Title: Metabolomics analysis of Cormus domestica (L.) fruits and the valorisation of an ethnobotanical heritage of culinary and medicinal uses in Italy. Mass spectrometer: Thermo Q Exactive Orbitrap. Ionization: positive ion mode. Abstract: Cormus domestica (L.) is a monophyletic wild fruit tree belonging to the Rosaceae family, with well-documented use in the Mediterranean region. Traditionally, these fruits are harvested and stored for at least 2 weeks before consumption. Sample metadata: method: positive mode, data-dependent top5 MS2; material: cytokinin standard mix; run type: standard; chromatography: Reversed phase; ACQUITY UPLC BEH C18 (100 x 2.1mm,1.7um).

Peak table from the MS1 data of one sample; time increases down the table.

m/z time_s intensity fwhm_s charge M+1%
377.212 653 1.1e6 6 - -
305.245 653 9.5e5 4 - -
131.001 653 2.6e5 34 - -
139.112 653 2.2e5 5 - -
109.064 653 1.8e5 5 - -
349.271 654 8.1e5 6 - -
263.237 654 2.4e5 5 - -
151.112 654 2.1e5 9 - -
218.920 654 2.1e5 7 - -
770.851 655 2.7e5 11 - -
304.933 655 2.7e5 13 - -
281.136 655 2.7e5 41 - -
199.058 655 2.5e5 89 - -
91.980 655 2.4e5 17 - -
195.123 655 2.4e5 8 - -
231.084 655 2.4e5 17 - -
186.118 656 2.9e5 24 - -
180.909 656 2.8e5 34 - -
225.146 656 2.7e5 37 - -
252.961 656 2.5e5 6 - -
269.172 656 2.4e5 18 - -
288.990 656 2.4e5 10 - -
138.989 656 2.4e5 14 - -
128.989 656 2.3e5 11 - -
113.107 656 2.0e5 6 - -
249.157 657 4.6e5 60 - -
265.141 657 2.3e5 13 - -
476.907 657 2.1e5 6 - -
436.378 657 8.1e5 4 - -
520.581 657 4.2e5 4 - -
298.200 657 2.5e5 11 - -
132.102 657 2.3e5 27 - -
107.049 658 4.0e5 3 - -
142.084 658 2.5e5 16 - -
124.972 658 2.0e5 7 - -
408.347 659 1.2e6 5 - -
449.359 660 3.5e5 14 - -
324.216 660 3.4e5 39 - -
299.147 660 2.4e5 17 - -
353.236 661 1.5e6 3 - -
691.417 661 5.8e5 4 - -
161.096 661 2.6e5 7 - -
136.036 661 2.3e5 10 - -
478.389 662 1.2e6 3 - -
71.086 662 1.1e6 2 - -
71.085 662 1.0e6 3 - -
145.049 662 7.0e5 18 - -
143.106 662 3.0e5 7 - -
147.065 663 1.4e6 3 - -
101.060 663 1.3e6 3 - -
273.206 663 1.3e6 2 - -
176.023 663 3.5e5 36 - -
548.613 664 7.9e5 4 - -
215.089 664 2.2e5 6 - -
141.958 664 9.8e5 8 - -
295.152 664 3.1e5 87 - -
153.052 664 3.1e5 14 - -
323.256 664 3.0e5 7 - -
199.169 664 2.7e5 14 - -
94.065 664 2.3e5 7 - -
487.245 666 1.4e6 2 - -
861.548 666 1.1e6 2 - -
176.922 666 2.6e5 11 - -
158.096 666 2.5e5 8 - -
199.058 666 2.3e5 6 - -
297.240 667 3.0e5 9 - -
155.154 667 2.6e5 12 - -
162.992 668 8.2e5 6 - -
128.070 669 3.2e5 8 - -
281.136 669 2.3e5 6 - -
367.245 669 2.8e5 14 - -
128.989 669 2.0e5 4 - -
89.961 669 1.9e5 5 - -
141.958 670 1.1e6 6 - -
405.243 670 5.0e5 6 - -
88.952 670 3.0e5 32 - -
265.141 670 2.6e5 7 - -
158.087 670 2.6e5 17 - -
219.174 670 2.4e5 12 - -
554.854 671 2.3e5 8 - -
325.271 672 2.7e5 17 - -
262.992 672 2.6e5 10 - -
440.869 672 2.5e5 9 - -
288.990 672 2.3e5 10 - -
249.110 672 2.2e5 5 - -
125.096 672 2.9e5 10 - -
285.131 672 2.9e5 6 - -
149.006 673 7.0e5 19 - -
165.988 674 2.4e5 5 - -
144.138 674 2.1e5 6 - -
350.342 675 1.3e6 3 - -
503.267 675 3.4e5 5 - -
286.959 675 3.1e5 8 - -
262.916 675 2.5e5 7 - -
334.915 675 2.5e5 11 - -
464.373 676 1.5e6 10 1 32
859.605 676 6.8e5 4 - -
811.606 676 5.8e5 6 1 62
553.407 676 1.1e6 3 - -
162.992 676 9.1e5 7 - -
311.146 676 2.1e5 6 - -
831.574 677 6.2e5 7 1 64
509.285 677 5.9e5 6 - -
492.404 677 5.7e5 10 - -
83.010 677 3.6e5 36 - -
193.056 677 2.6e5 11 - -
421.330 678 5.7e5 5 - -
908.775 678 3.7e5 23 - -
206.071 678 3.2e5 14 - -
128.989 678 3.1e5 5 - -
337.198 678 2.6e5 18 - -
225.146 679 4.0e5 17 - -
389.397 679 2.3e5 6 - -
433.330 680 7.1e5 7 - -
167.031 680 3.6e5 14 - -
138.989 680 2.4e5 17 - -
203.043 680 2.1e5 10 - -
297.279 680 6.2e5 4 - -
101.060 680 2.3e5 9 - -
310.867 680 2.2e5 8 - -
221.938 681 2.6e5 6 - -
136.000 681 2.3e5 19 - -
149.972 683 2.9e5 19 - -
303.148 683 2.2e5 6 - -
167.034 684 1.0e6 2 - -
145.049 684 6.1e5 31 - -
116.990 684 4.8e5 20 - -
84.081 684 4.1e5 47 - -
376.855 684 2.6e5 6 - -
155.001 684 2.9e5 12 - -
128.070 685 4.0e5 11 - -
440.869 685 2.9e5 10 - -
305.245 685 2.6e5 17 - -
187.133 685 2.6e5 11 - -
99.044 685 2.5e5 5 - -
185.031 685 2.3e5 6 - -
165.988 685 2.1e5 11 - -
269.172 686 3.4e5 21 - -
219.026 686 3.1e5 21 - -
117.147 686 2.7e5 4 - -
162.992 687 8.2e5 13 - -
166.064 687 3.4e5 20 - -
196.014 687 3.1e5 30 - -
311.183 687 2.7e5 37 - -
176.922 687 2.4e5 7 - -
174.983 687 2.2e5 7 - -
225.034 687 7.2e5 132 - -
128.070 687 3.1e5 20 - -
249.109 687 2.7e5 21 - -
184.977 687 2.6e5 16 - -
130.056 687 2.3e5 7 - -
296.220 687 2.2e5 8 - -
116.990 688 5.5e5 6 - -
297.240 688 2.9e5 24 - -
155.154 688 2.9e5 9 - -
288.990 688 2.7e5 22 - -
472.436 689 1.4e6 2 - -
421.329 689 4.6e5 7 - -
328.900 689 2.4e5 5 - -
297.049 689 2.4e5 10 - -
158.096 690 3.3e5 33 - -
174.185 691 2.9e5 6 - -
218.920 691 2.9e5 7 - -
363.929 691 2.3e5 8 - -
162.991 692 9.7e5 4 - -
257.136 692 3.2e5 47 - -
133.040 692 3.1e5 15 - -
94.065 692 2.6e5 17 - -
476.906 692 2.5e5 15 - -
289.177 693 3.0e5 26 - -
303.148 693 2.6e5 8 - -
108.926 694 2.8e5 12 - -
238.884 695 2.9e5 10 - -
139.063 695 2.9e5 6 - -
622.841 695 2.8e5 8 - -
262.916 695 2.5e5 6 - -
165.088 695 3.7e5 48 - -
141.958 696 8.1e5 10 - -
269.136 696 5.4e5 121 - -
315.178 696 3.7e5 62 - -
153.052 696 3.2e5 50 - -
89.961 696 2.9e5 25 - -
175.058 696 2.5e5 6 - -
174.982 696 2.5e5 6 - -
287.133 697 3.9e5 100 - -
379.245 697 3.2e5 34 - -
440.869 697 2.4e5 4 - -
265.141 697 2.4e5 15 - -
120.020 697 2.3e5 4 - -
336.259 697 2.2e5 7 - -
141.091 698 3.3e5 6 - -
376.855 698 3.1e5 10 - -
395.276 699 2.5e5 8 - -
203.058 699 4.5e5 9 - -
149.972 699 3.4e5 10 - -
286.959 699 3.1e5 36 - -
101.003 699 2.6e5 10 - -
143.068 699 2.4e5 10 - -
271.151 700 3.4e5 44 - -
125.107 700 3.2e5 33 - -
